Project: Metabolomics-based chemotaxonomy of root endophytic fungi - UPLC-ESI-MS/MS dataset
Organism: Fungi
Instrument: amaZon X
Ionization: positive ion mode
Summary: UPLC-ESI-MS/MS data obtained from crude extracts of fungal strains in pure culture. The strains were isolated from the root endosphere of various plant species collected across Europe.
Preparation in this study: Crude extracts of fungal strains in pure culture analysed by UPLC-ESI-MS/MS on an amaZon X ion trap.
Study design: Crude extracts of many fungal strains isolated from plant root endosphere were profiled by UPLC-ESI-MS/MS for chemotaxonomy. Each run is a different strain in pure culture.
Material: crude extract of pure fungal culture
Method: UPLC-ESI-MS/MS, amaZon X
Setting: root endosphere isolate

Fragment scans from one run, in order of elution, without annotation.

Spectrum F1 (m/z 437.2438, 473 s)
mz_array = [302.882,374.928,408.085,242.823,349.959,229.022,304.990,261.834,418.029,420.245,308.834,168.865,240.834,420.022,406.996,402.366,418.179,416.897,322.052,273.115,218.052]
intensity_array = [9999,3076,2417,1579,1376,1115,955,912,875,833,823,759,591,528,520,516,449,416,335,296,272]

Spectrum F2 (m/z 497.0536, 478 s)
mz_array = [476.460,415.084,435.051,461.085,459.928,477.084,202.959,321.897,479.022,425.991,339.927,394.820,304.048,453.553,451.668]
intensity_array = [9999,7358,6904,5165,4287,3620,2954,2690,2563,2524,1428,1301,1252,999,259]

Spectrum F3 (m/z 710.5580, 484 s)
mz_array = [646.215,647.289,648.297,693.229,692.119,436.998,578.397]
intensity_array = [9999,2973,1063,451,337,327,279]

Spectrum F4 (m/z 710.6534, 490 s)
mz_array = [646.254,628.101,430.209,692.250,665.179,517.022,694.466,592.834,614.209,462.118,647.272,620.928,546.119,678.928,650.272,525.022,278.991,455.928,666.303,564.241,668.053,668.709,592.321,276.022,601.897,202.896,429.025,690.896,680.772,425.491,663.241,664.240,691.339,573.116,295.990,693.867]
intensity_array = [9999,5087,4531,3298,2851,2663,2342,2237,2189,2175,2074,1874,1827,1756,1719,1669,1598,1510,1485,1261,1190,1135,1125,1122,1080,1047,1023,1022,1020,977,920,854,840,839,801,779]

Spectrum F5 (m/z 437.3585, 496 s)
mz_array = [419.022,377.991,302.895,301.959,241.924,213.830,210.969]
intensity_array = [9999,9989,8632,7387,1566,1374,299]

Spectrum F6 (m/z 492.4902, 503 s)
mz_array = [474.142,456.118,475.140,457.090,476.136,438.099,458.163,257.949,293.884,275.954]
intensity_array = [9999,3423,3108,901,402,398,330,237,217,214]

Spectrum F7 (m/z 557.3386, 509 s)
mz_array = [538.899,524.892,525.968,539.951,526.904,512.947,540.946,524.001,538.015,513.938,497.023,514.850,407.116,391.178]
intensity_array = [9999,3979,3801,2788,1193,975,724,444,328,287,220,211,202,200]

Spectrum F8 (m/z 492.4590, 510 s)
mz_array = [474.134,475.194,456.008,476.240,474.472,248.990,473.118,451.866,406.053,456.201,256.991,294.991,438.928,456.928,393.145,257.958]
intensity_array = [9999,2297,1520,1496,942,902,896,884,687,654,591,513,511,455,335,312]

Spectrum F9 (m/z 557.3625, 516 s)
mz_array = [538.915,539.970,524.899,525.792,540.918,526.019,514.940,286.897,509.866,482.990,397.018,233.022,458.865,526.931]
intensity_array = [9999,3051,2861,1752,1197,991,309,304,284,267,267,231,222,216]

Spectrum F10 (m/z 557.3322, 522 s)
mz_array = [538.908,524.869,525.875,539.895,484.709,162.990,540.913,526.875,474.146,512.929,514.862,539.148,524.085,214.928,470.959,528.022,285.960,213.990,300.053,269.772,514.149,451.146,515.833,511.928,520.146,292.772,313.177]
intensity_array = [9999,8295,7695,4387,1861,1708,1611,1279,961,894,860,834,820,672,649,635,558,428,405,385,320,317,285,268,267,263,214]

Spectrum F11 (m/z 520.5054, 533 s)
mz_array = [502.170,183.980,503.221,364.925,314.901,185.022,305.959,421.959,434.742,504.215,286.116,405.273,436.959,478.122,503.990]
intensity_array = [9999,4453,3881,972,683,562,526,392,386,365,340,340,325,246,240]

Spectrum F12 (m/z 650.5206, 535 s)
mz_array = [606.162,632.212,537.112,437.022,633.204,550.098,607.134,465.003,549.137,335.954,578.147,419.040,323.988,420.991,588.339,589.297,466.054,594.773,519.141,538.166,315.772,480.946,279.928,449.101,608.179,438.091,448.904,447.897,493.991,337.032,607.274,537.955,551.147,408.118,634.216,405.928]
intensity_array = [9999,6806,5209,5009,3720,2795,2223,2132,1910,1694,1227,1120,1045,942,911,871,829,740,699,699,623,622,618,597,577,568,557,552,507,496,486,455,430,420,416,399]

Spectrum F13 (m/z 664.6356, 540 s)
mz_array = [646.287,647.202,648.251,533.133,620.233,551.168,549.230]
intensity_array = [9999,4116,1083,546,502,386,369]

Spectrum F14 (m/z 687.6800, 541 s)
mz_array = [624.256,642.288,542.188,625.222,643.250,598.264,543.205,196.003,626.276,410.967,429.029,644.244,544.110,511.141,214.045,430.059]
intensity_array = [9999,5800,3725,3327,1533,862,810,778,601,319,318,241,238,237,213,201]

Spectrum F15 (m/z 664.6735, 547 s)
mz_array = [646.270,647.245,584.149,648.262,551.103,620.193,549.149,533.096,607.292]
intensity_array = [9999,3515,1543,719,535,393,392,348,253]

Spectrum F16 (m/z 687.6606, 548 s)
mz_array = [624.276,642.277,625.226,542.201,543.192,651.194,195.959,626.080,643.227,197.019,427.023,544.078,626.360,644.176,537.084,598.178,669.218,636.209,589.116,297.834,661.085,369.373,523.964,642.953,476.865,404.774,430.097,591.274,411.080,614.053,601.334,669.959,600.428,554.116,223.084,562.335]
intensity_array = [9999,6074,4753,4050,928,918,873,845,807,715,575,532,532,526,515,442,410,408,394,387,371,363,340,322,298,297,295,294,294,288,282,276,275,271,267,265]

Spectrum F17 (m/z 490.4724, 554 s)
mz_array = [472.120,454.111,473.102,455.080,436.075,474.140,437.125,229.889,255.985,456.050,291.931,316.000,297.890]
intensity_array = [9999,7538,2810,2612,2092,627,583,459,447,405,337,280,203]

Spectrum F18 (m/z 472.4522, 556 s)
mz_array = [454.098,455.048,315.960,273.953,342.009,317.001,456.053]
intensity_array = [9999,2861,1100,340,248,226,208]

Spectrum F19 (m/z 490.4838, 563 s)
mz_array = [472.115,454.065,473.111,455.100,436.023,437.057,474.073,291.869,359.973,175.928,256.059,229.947,376.116,273.928,236.954]
intensity_array = [9999,7924,3144,2986,2113,1186,544,444,434,315,302,210,207,203,200]

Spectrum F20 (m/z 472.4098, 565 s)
mz_array = [454.103,455.043,315.992,357.918,274.021,456.204,341.920,316.953,248.036]
intensity_array = [9999,3217,1258,459,348,302,272,270,244]

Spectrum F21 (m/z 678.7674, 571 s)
mz_array = [660.311,661.288,620.241,662.281,621.219,565.183,598.287,634.271,507.066,563.198,564.158,463.113]
intensity_array = [9999,3581,2866,928,633,489,453,409,288,286,229,211]

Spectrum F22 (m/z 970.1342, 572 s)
mz_array = [638.290,656.274,556.206,639.222,598.234,657.274,427.061,612.379,557.246,599.191,425.045,658.262,640.199,411.055,314.025,529.048,443.010,543.118,444.857,427.975,440.987,600.195,558.279,637.831,610.225,542.287,429.028,968.549,511.041,442.770,425.929,570.202,659.678,367.023,851.334,398.961]
intensity_array = [9999,5751,4907,4301,3613,2649,1235,955,844,782,765,680,665,576,563,471,419,353,340,333,333,333,328,320,315,304,286,283,271,267,252,249,245,230,228,223]

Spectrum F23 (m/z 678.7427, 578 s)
mz_array = [660.257,661.254,620.210,598.237,662.308,565.138,621.262,622.209,597.083,634.318,463.112,508.987]
intensity_array = [9999,3850,2614,734,644,516,429,371,355,254,250,217]

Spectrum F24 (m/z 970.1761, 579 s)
mz_array = [639.228,638.369,925.296,811.439,656.276,881.180,887.898,497.178,658.199,931.834,791.308,823.459,951.839,577.647,786.240,924.116,558.054,939.241,584.114,401.053,556.960,655.929,941.710,908.243,827.681,941.085,641.148,692.713,738.334,709.865,801.459,661.303,697.931,936.347,775.209,916.492]
intensity_array = [9999,8751,7520,4853,4518,3931,3927,3574,3238,3042,2834,2802,2687,2445,2408,2320,2269,2261,2104,2014,1999,1995,1988,1974,1913,1897,1886,1872,1866,1865,1812,1794,1781,1699,1639,1614]

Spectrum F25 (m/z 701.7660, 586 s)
mz_array = [638.301,656.278,639.239,620.869,655.914,682.345,684.360,318.992,682.039,584.148,531.710,525.428,400.930,656.045,654.741,509.053,365.053,490.087,568.960,602.321,502.929,573.084,465.991,685.115,683.391,614.865,683.622,598.178,424.022,278.115,311.867,358.866,667.709,257.021,254.834,356.052]
intensity_array = [9999,8422,4301,3950,3906,3405,3044,3022,2612,2534,2400,2274,2059,1904,1888,1777,1750,1734,1600,1555,1548,1434,1327,1308,1301,1282,1250,1210,1204,1161,1158,1141,1136,1117,1023,1020]

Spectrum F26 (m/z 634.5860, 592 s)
mz_array = [521.112,336.008,549.143,421.014,307.988,449.049,522.073,337.026,550.154,422.037,217.965,434.971,449.986,535.122,534.108,523.061,463.125,353.968,536.158,562.181,325.954,617.320,439.001,189.945,321.936,236.027,435.993,308.933,349.011,309.962,219.001]
intensity_array = [9999,7944,5532,3686,2595,2486,2049,1649,1249,1093,906,758,690,676,590,510,493,456,425,354,311,292,283,282,269,251,227,220,214,209,205]

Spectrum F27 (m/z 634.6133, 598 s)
mz_array = [521.090,335.991,307.949,549.163,421.002,522.130,449.070,337.016,217.998,550.221,354.002,308.952,422.002,449.961,326.037,617.299,337.957,618.082,219.009,590.200]
intensity_array = [9999,5566,3237,3130,3120,2018,1876,1147,911,773,673,594,569,530,391,326,248,246,241,239]

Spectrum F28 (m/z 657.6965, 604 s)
mz_array = [612.246,613.228,196.019,214.023,614.224,499.100,445.022,584.187,398.935]
intensity_array = [9999,2988,1251,620,454,389,354,296,212]

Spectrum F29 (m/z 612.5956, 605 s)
mz_array = [196.004,213.985,499.080,398.979,186.030,584.213,500.130,426.988,214.979,196.989,527.114,399.961,444.906,583.848,594.324,167.983,314.065,464.992,232.020,386.004,593.303,332.960,585.226,228.878,209.882,398.009,528.147,578.209,187.077,568.156,595.619,345.053,586.234,416.652,327.013,595.279]
intensity_array = [9999,6342,4426,1821,1704,1659,1586,1207,742,686,608,559,506,450,432,416,358,356,341,322,322,315,295,294,292,276,271,271,245,245,244,244,238,230,227,215]

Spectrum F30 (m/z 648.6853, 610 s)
mz_array = [535.152,463.053,435.024,335.992,549.151,321.988,536.152,436.051,464.074,563.200,449.045,349.997,521.123,217.995,336.994,550.151,307.995,354.020,421.039,453.061,537.179,340.018,362.977,250.003,620.300,351.024,479.045,323.025,236.020,522.126,338.070,450.095,465.149,309.000,548.204]
intensity_array = [9999,6445,5732,5346,3630,2680,2176,1515,1448,1302,1176,1149,1090,1089,981,890,828,797,672,597,591,495,486,483,396,391,384,360,302,293,254,243,230,203,200]

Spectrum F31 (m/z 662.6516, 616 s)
mz_array = [549.187,335.990,449.042,550.180,336.949,217.979,450.058,354.022,235.960,551.144,337.910,354.922]
intensity_array = [9999,9506,3520,2668,1793,1335,696,601,493,305,274,239]

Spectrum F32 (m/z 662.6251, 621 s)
mz_array = [549.182,335.978,449.033,550.170,336.968,218.013,353.987,236.002,551.167,219.001,337.971,450.068]
intensity_array = [9999,8349,3596,1959,1776,962,539,428,414,282,279,221]

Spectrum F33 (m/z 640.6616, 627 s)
mz_array = [196.019,527.128,213.975,427.054,612.292,528.132,196.995,428.083,444.949,313.939,215.033,613.308,185.961,426.348,529.151,268.093,195.046,413.980]
intensity_array = [9999,4421,3747,2722,1667,1233,987,848,737,614,543,486,456,363,245,227,213,202]

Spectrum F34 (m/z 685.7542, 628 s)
mz_array = [640.287,641.245,196.026,642.277,214.005,427.029,612.273]
intensity_array = [9999,3156,1111,650,425,398,250]

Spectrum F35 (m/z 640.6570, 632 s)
mz_array = [196.008,213.985,527.149,426.997,612.241,197.037,215.037,428.054,186.050,528.090,314.011,444.979,526.318,409.020,622.181,413.967,528.246,445.757,398.470,612.874]
intensity_array = [9999,5019,3874,3452,1620,917,904,834,823,806,600,332,307,282,266,264,245,229,220,217]

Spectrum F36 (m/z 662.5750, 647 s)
mz_array = [549.154,335.982,449.060,550.159,337.035,217.986,353.992,450.014,551.199,236.010,467.059,196.018,338.035,355.008]
intensity_array = [9999,9130,3244,2817,1784,954,945,597,481,433,371,300,247,237]

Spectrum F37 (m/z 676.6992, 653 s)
mz_array = [336.001,563.205,350.016,549.163,564.211,463.057,337.011,449.062,550.201,217.992,354.032,464.072,351.020,367.988,450.066,565.144,236.056,232.009,551.197,337.976,218.975,250.007]
intensity_array = [9999,9169,5244,5107,3171,2998,2169,1428,1363,1268,1033,973,891,779,519,489,413,362,321,284,256,220]

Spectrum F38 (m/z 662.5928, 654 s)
mz_array = [549.169,335.984,449.062,550.132,654.297,336.982,218.004,354.005,450.041,655.231,236.057,551.155,196.087,338.030,451.046,467.013]
intensity_array = [9999,8852,2900,2361,2309,1810,1178,943,738,738,441,394,313,270,254,244]

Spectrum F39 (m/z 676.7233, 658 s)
mz_array = [563.190,336.006,549.202,350.011,564.202,463.055,337.000,449.076,550.162,354.003,351.031,232.022,218.026,464.089,450.037,338.021,368.023,196.088,551.208,218.988]
intensity_array = [9999,7714,4704,4250,3064,1972,1865,1546,1116,1058,783,766,577,532,453,345,324,292,234,207]

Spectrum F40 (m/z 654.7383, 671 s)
mz_array = [210.042,196.029,214.018,541.160,527.103,441.070,626.301,227.996,427.072,211.045,542.102,627.351,528.139,197.018,214.971,228.986,186.026,428.081,313.990,458.918,199.963,444.899,441.995,526.242,201.022,458.662]
intensity_array = [9999,8285,4646,4287,2859,2339,2309,2284,1595,1473,1075,1005,926,874,594,543,531,531,502,498,466,388,372,261,219,204]
